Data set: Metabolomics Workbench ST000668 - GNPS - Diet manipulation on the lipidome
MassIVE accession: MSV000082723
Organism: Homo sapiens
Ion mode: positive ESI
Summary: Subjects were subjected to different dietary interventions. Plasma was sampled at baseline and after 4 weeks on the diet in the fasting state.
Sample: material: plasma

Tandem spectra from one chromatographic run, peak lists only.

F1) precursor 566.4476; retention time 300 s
<peaks>
104.1084 2%;
124.9987 3%;
149.0222 40%;
167.0336 9%;
184.0718 5%;
191.0696 5%;
209.0815 6%;
223.0511 2%;
224.0547 4%;
275.1645 3%;
279.1555 10%;
359.1869 2%;
360.1815 2%;
391.2818 95%;
391.3199 3%;
401.2256 5%;
419.2764 5%;
419.3141 43%;
419.3476 3%;
436.3411 100%;
437.1870 3%;
454.1238 3%;
478.3257 3%;
479.3260 5%;
493.2461 5%;
510.1848 11%;
566.4507 92%
</peaks>

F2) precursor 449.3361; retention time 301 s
<peaks>
59.0619 33%;
149.0227 20%;
167.0335 4%;
191.0695 3%;
209.0816 4%;
279.1580 4%;
301.1392 7%;
391.2809 11%;
413.2647 100%;
449.3386 4%
</peaks>

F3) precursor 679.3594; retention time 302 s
<peaks>
59.0628 13%;
223.0511 3%;
271.2061 2%;
279.1130 3%;
335.1738 3%;
453.1210 6%;
509.1809 26%;
565.2438 19%;
621.3065 100%;
638.3323 10%;
679.3597 80%
</peaks>

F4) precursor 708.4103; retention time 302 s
<peaks>
88.1130 18%;
509.1817 8%;
565.2468 6%;
621.3070 39%;
638.3362 4%;
679.3597 100%;
708.4119 88%
</peaks>

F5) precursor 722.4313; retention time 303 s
<peaks>
102.1284 4%;
509.1806 3%;
565.2425 3%;
621.3076 23%;
638.3325 4%;
679.3589 57%;
708.4114 100%;
722.4267 15%
</peaks>

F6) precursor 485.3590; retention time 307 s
<peaks>
132.1398 3%;
156.1373 10%;
174.1479 19%;
184.0786 2%;
325.3093 15%;
338.3394 11%;
350.3411 16%;
361.1221 3%;
417.1565 8%;
458.4180 100%;
458.4559 7%;
485.3578 55%
</peaks>

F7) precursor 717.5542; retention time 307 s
<peaks>
119.0880 4%;
156.1387 3%;
174.1493 9%;
184.0730 41%;
229.0105 3%;
239.2329 5%;
325.3078 20%;
338.3433 5%;
350.3345 15%;
363.1628 3%;
385.2961 15%;
417.1469 7%;
458.4186 100%;
485.3573 97%;
492.3880 5%;
501.3526 13%;
519.3484 4%;
519.3761 15%;
653.4394 17%;
653.4587 7%;
670.1850 4%;
670.4061 3%;
670.4324 4%;
670.4685 17%;
670.4985 13%;
717.5481 55%
</peaks>

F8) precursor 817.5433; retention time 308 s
<peaks>
149.0231 2%;
184.0726 54%;
219.1725 4%;
325.3116 3%;
350.3435 2%;
391.2811 9%;
458.4203 11%;
485.3588 15%;
519.3666 2%;
576.2592 2%;
632.3298 4%;
670.4683 3%;
688.3955 10%;
717.5504 17%;
744.4583 5%;
758.5672 20%;
780.5485 100%;
798.5609 98%;
817.5479 14%
</peaks>

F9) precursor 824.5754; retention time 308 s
<peaks>
163.1110 3%;
179.1055 2%;
184.0719 59%;
219.1728 10%;
325.3098 2%;
391.2811 7%;
458.4153 10%;
470.2295 2%;
485.3605 12%;
576.2660 7%;
632.3268 5%;
670.4552 2%;
670.4913 2%;
688.3924 17%;
717.5470 17%;
744.4584 5%;
758.5623 21%;
759.5894 3%;
778.0612 4%;
780.5491 100%;
798.5580 100%;
806.5662 69%;
817.5403 25%;
817.6061 3%;
824.5701 88%
</peaks>

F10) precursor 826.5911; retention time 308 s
<peaks>
184.0719 84%;
219.1715 5%;
391.2864 7%;
436.3377 8%;
458.4202 8%;
485.3557 9%;
549.4835 5%;
576.2616 3%;
632.3346 5%;
641.5012 3%;
653.4391 2%;
688.3914 13%;
717.5477 12%;
744.4637 4%;
758.5657 16%;
765.4888 3%;
780.5487 86%;
798.5555 88%;
800.5228 2%;
806.5626 100%;
808.5751 79%;
817.5436 18%;
817.5839 3%;
824.5066 11%;
824.5709 96%;
826.5873 80%
</peaks>

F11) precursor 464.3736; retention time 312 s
<peaks>
57.0738 8%;
74.0991 24%;
135.0891 20%;
137.0937 10%;
149.0225 100%;
159.1346 9%;
177.0936 13%;
209.0835 26%;
416.4099 15%;
429.3787 36%;
461.3185 5%;
461.3442 21%;
461.3935 98%
</peaks>

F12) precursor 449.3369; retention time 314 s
<peaks>
59.0631 60%;
149.0227 100%;
167.0320 15%;
181.0496 2%;
191.0709 12%;
209.0784 9%;
279.1574 11%;
301.1440 8%;
352.3527 19%;
391.2847 33%;
413.2622 64%;
449.3320 15%
</peaks>

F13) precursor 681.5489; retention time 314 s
<peaks>
59.0638 4%;
149.0220 82%;
167.0329 26%;
191.0685 12%;
209.0790 17%;
279.1607 22%;
301.1397 10%;
352.3526 22%;
352.3739 3%;
391.2836 44%;
413.2633 100%;
449.3387 11%;
498.4831 8%;
622.4596 2%;
622.4860 6%;
681.5436 59%
</peaks>

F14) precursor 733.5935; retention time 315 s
<peaks>
125.0025 3%;
149.0228 52%;
167.0346 11%;
184.0729 44%;
190.0530 2%;
191.0681 11%;
209.0802 15%;
279.1589 14%;
301.1442 4%;
352.3594 18%;
352.3712 4%;
391.2848 44%;
413.2647 100%;
449.3385 16%;
498.4807 16%;
498.5092 3%;
621.3140 3%;
622.4758 21%;
622.5370 4%;
675.5368 100%;
681.3635 22%;
681.5461 77%;
681.5757 15%
</peaks>

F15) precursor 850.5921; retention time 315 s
<peaks>
184.0726 20%;
637.4733 13%;
675.5412 3%;
681.5440 2%;
761.4663 21%;
784.5797 63%;
802.5894 31%;
820.5411 100%;
832.5778 53%;
850.5886 64%
</peaks>

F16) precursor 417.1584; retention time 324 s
<peaks>
149.0232 100%;
167.0332 11%;
191.0692 3%;
279.1575 5%;
391.2856 11%
</peaks>

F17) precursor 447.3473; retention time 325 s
<peaks>
57.0711 2%;
85.0994 5%;
147.1252 2%;
149.0230 100%;
167.0316 19%;
191.0700 12%;
209.0804 13%;
279.1551 6%;
279.1668 4%;
307.1938 2%;
391.2808 34%;
417.1579 7%;
436.3409 9%;
447.3432 10%
</peaks>

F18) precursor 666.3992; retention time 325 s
<peaks>
149.0235 100%;
165.0900 3%;
167.0322 14%;
167.0457 3%;
191.0697 18%;
209.0820 20%;
279.1573 22%;
391.2839 61%;
417.1609 9%;
436.3397 26%;
436.3595 4%;
447.3425 8%;
621.3087 13%;
621.3415 61%;
666.3908 25%
</peaks>

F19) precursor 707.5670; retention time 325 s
<peaks>
184.0729 27%;
621.3397 4%;
648.4884 4%;
678.5023 100%;
707.5607 14%
</peaks>

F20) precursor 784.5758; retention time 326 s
<peaks>
184.0726 23%;
524.4995 7%;
621.3398 5%;
625.5112 4%;
648.4921 11%;
678.5020 100%;
707.3817 4%;
707.5610 33%;
724.5378 2%;
766.5637 20%;
784.5735 43%
</peaks>

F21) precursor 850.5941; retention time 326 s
<peaks>
184.0725 41%;
524.5007 5%;
621.3455 3%;
625.5146 5%;
648.4902 8%;
667.5227 2%;
678.5015 76%;
707.3850 2%;
707.5627 28%;
724.5377 3%;
766.5660 33%;
784.5733 60%;
791.5158 5%;
832.5783 69%;
850.5878 100%
</peaks>

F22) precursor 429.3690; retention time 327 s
<peaks>
137.0956 2%;
149.0959 2%;
163.1122 7%;
165.0899 39%;
177.0905 4%;
191.1060 3%;
205.1204 3%;
331.3334 7%;
340.3552 83%;
349.3466 14%;
366.3717 100%;
429.3709 90%
</peaks>

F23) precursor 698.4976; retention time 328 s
<peaks>
119.0861 20%;
165.0909 2%;
340.3559 9%;
349.3459 3%;
366.3702 13%;
385.2910 3%;
429.3694 36%;
461.3976 8%;
514.4654 2%;
515.4592 6%;
519.3636 6%;
533.3790 2%;
639.4545 8%;
653.4360 96%;
670.4642 27%;
698.5010 100%
</peaks>

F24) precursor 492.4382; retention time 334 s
<peaks>
59.0623 2%;
60.0843 6%;
102.1287 19%;
121.0256 4%;
149.0224 100%;
150.0952 4%;
165.0908 30%;
166.0937 6%;
167.0296 11%;
191.1079 3%;
209.0827 5%;
233.1545 4%;
289.1798 25%;
307.1941 5%;
419.2334 8%;
429.3692 41%;
430.3684 3%;
447.3436 65%;
447.3805 20%;
475.2987 5%;
492.4343 35%
</peaks>

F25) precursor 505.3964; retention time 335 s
<peaks>
59.0623 100%;
149.0242 47%;
163.1127 4%;
163.1217 4%;
165.0900 18%;
166.0950 9%;
167.0266 3%;
167.0467 3%;
209.0811 3%;
251.0444 9%;
289.1742 6%;
307.0991 6%;
307.1924 16%;
363.1638 11%;
419.2377 4%;
429.3698 33%;
430.3684 16%;
447.3439 93%;
447.3848 13%;
447.4087 4%;
475.2757 3%;
475.2902 16%;
492.2636 3%;
492.3155 9%;
492.4027 68%;
492.4357 28%;
492.4546 5%;
505.3924 32%
</peaks>

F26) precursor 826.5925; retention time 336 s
<peaks>
184.0724 24%;
540.4705 29%;
643.4661 2%;
664.4625 35%;
689.5555 6%;
704.5186 29%;
723.5380 100%;
767.4581 2%;
808.5804 70%;
826.5884 71%
</peaks>

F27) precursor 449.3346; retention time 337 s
<peaks>
57.0717 2%;
59.0623 100%;
139.0719 4%;
149.0216 34%;
167.0321 6%;
191.0649 7%;
198.1873 4%;
204.1302 5%;
289.2936 5%;
331.3269 4%;
366.3730 14%;
383.3253 29%;
391.2830 26%;
428.3524 7%;
436.3392 19%;
445.4300 14%
</peaks>

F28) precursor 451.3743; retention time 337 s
<peaks>
59.0617 9%;
59.0685 4%;
149.0230 89%;
149.0466 9%;
151.0269 6%;
163.1505 13%;
165.0894 13%;
167.0308 29%;
169.0885 10%;
191.1078 3%;
203.1313 22%;
209.0943 15%;
279.1614 13%;
366.3693 10%;
366.3862 14%;
383.3261 64%;
391.2824 94%;
428.3832 16%;
436.3425 100%;
445.3690 73%;
449.3417 67%;
449.3611 48%
</peaks>

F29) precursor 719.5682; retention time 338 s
<peaks>
184.0735 100%;
185.0765 2%;
366.3724 6%;
383.3293 9%;
391.2851 12%;
428.3879 2%;
436.3372 4%;
436.3512 4%;
445.3634 6%;
449.3366 3%;
451.3803 2%;
653.4295 5%;
678.5063 73%;
678.5610 28%;
719.5687 55%
</peaks>

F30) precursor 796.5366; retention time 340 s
<peaks>
184.0730 37%;
652.4637 2%;
690.4848 3%;
701.5618 6%;
711.5375 4%;
749.5464 5%;
754.5310 100%;
756.5423 2%;
766.5327 15%;
772.5418 21%;
774.5592 86%;
796.5444 10%
</peaks>

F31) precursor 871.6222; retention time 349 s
<peaks>
88.1135 5%;
264.2676 22%;
282.2772 3%;
490.4940 3%;
502.4975 12%;
504.5093 2%;
520.5061 84%;
538.5178 12%;
682.5607 5%;
804.5494 7%;
829.5795 94%;
844.6090 95%;
862.6179 100%;
871.6204 32%
</peaks>

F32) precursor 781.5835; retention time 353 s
<peaks>
184.0730 89%;
185.0754 8%;
756.5500 100%
</peaks>

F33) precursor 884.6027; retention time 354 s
<peaks>
184.0724 4%;
520.5002 3%;
521.5068 5%;
603.5296 81%;
756.5461 7%;
781.5500 100%;
800.5751 23%;
808.5861 2%;
826.5934 2%;
845.6094 7%;
863.5595 7%;
863.6158 13%;
880.5823 14%;
880.6335 2%;
884.5972 53%
</peaks>

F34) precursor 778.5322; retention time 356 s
<peaks>
146.9810 2%;
184.0720 16%;
185.0763 1%;
264.2671 1%;
265.2695 1%;
519.4907 1%;
537.5020 1%;
573.4800 3%;
574.4890 2%;
595.4627 11%;
666.4763 1%;
667.4803 1%;
685.5591 1%;
699.5599 5%;
703.5690 12%;
704.5733 1%;
705.5667 1%;
709.5780 1%;
715.5032 1%;
715.5699 15%;
717.5822 30%;
719.4542 11%;
725.5502 2%;
726.5527 3%;
727.5488 1%;
778.5300 100%
</peaks>

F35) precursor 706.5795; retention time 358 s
<peaks>
184.0732 82%;
185.0761 24%;
186.0770 15%;
687.5649 2%;
704.5748 7%;
706.5797 100%
</peaks>

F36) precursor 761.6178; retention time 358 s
<peaks>
184.0732 13%;
542.4866 25%;
666.4772 38%;
703.5696 32%;
705.5753 14%;
706.5779 19%;
725.5517 100%;
761.6192 4%
</peaks>

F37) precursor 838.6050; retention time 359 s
<peaks>
184.0727 24%;
780.5499 73%;
806.5654 22%;
820.6127 3%;
830.5644 100%;
838.6039 17%
</peaks>

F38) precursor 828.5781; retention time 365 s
<peaks>
146.9808 4%;
184.0720 15%;
369.3499 32%;
404.3863 9%;
607.4664 14%;
623.5003 5%;
645.4797 66%;
703.5706 3%;
731.4554 14%;
769.4732 58%;
770.5547 4%;
782.5637 88%;
790.5295 100%;
810.5915 17%;
825.8846 3%
</peaks>

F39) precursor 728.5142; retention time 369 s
<peaks>
146.9809 3%;
184.0718 2%;
523.4680 4%;
542.4858 1%;
543.4893 5%;
545.4507 9%;
573.4820 3%;
585.4847 1%;
666.4762 1%;
667.4811 7%;
669.4415 13%;
681.4678 2%;
706.5333 20%;
714.5059 2%;
725.5511 1%;
726.5493 31%;
728.5162 100%
</peaks>

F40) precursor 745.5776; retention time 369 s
<peaks>
184.0729 100%;
185.0754 13%;
523.4668 3%;
545.4486 6%;
669.4418 10%;
706.5331 4%;
726.5507 6%;
728.5153 60%;
743.1626 3%
</peaks>

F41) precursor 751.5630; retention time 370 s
<peaks>
184.0720 11%;
568.5031 14%;
692.4935 21%;
745.5527 100%;
751.5675 83%
</peaks>

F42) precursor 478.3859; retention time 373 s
<peaks>
88.1118 74%;
123.1173 2%;
133.0979 2%;
135.1148 10%;
145.1019 2%;
147.1139 14%;
149.1302 3%;
161.1334 10%;
175.1473 5%;
187.1472 4%;
189.1618 2%;
201.1673 5%;
215.1808 4%;
217.1899 2%;
221.2261 2%;
245.2246 2%;
257.2230 2%;
257.2456 2%;
259.2411 3%;
273.2534 5%;
369.3476 100%;
404.3808 5%;
478.3835 20%
</peaks>

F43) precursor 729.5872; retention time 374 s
<peaks>
184.0724 44%;
705.5842 12%;
711.5713 1%;
729.5834 100%
</peaks>

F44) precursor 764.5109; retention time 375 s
<peaks>
184.0721 22%;
579.5303 35%;
623.4991 94%;
706.5313 4%;
729.5853 8%;
744.5479 100%
</peaks>

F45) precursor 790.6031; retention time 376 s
<peaks>
124.9997 2%;
184.0730 100%;
732.5464 16%;
782.5635 94%
</peaks>

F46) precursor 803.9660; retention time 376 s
<peaks>
184.0718 48%;
369.3509 5%;
404.3816 2%;
732.5452 36%;
782.5623 100%;
783.5681 8%;
784.5659 3%;
790.5730 15%
</peaks>

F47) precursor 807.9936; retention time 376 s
<peaks>
86.0973 2%;
124.9992 5%;
184.0722 100%;
185.0751 24%;
732.5475 4%;
782.5603 14%;
790.5665 3%;
804.9803 6%
</peaks>

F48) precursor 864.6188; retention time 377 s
<peaks>
184.0720 22%;
806.5632 44%;
828.5425 6%;
832.5784 100%;
864.6142 9%
</peaks>

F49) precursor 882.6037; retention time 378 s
<peaks>
184.0712 17%;
605.5452 10%;
806.5626 100%;
828.5466 4%;
832.5777 75%;
864.6172 15%;
882.5987 12%
</peaks>

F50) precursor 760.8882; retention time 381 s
<peaks>
124.9992 3%;
184.0724 100%;
185.0751 27%;
186.0769 11%;
758.1339 6%;
758.5618 11%
</peaks>

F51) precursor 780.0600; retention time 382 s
<peaks>
184.0724 47%;
185.0759 3%;
580.5286 2%;
581.5354 11%;
597.4827 3%;
721.4734 4%;
758.5635 28%;
759.5662 36%;
760.5692 65%;
770.5621 100%
</peaks>
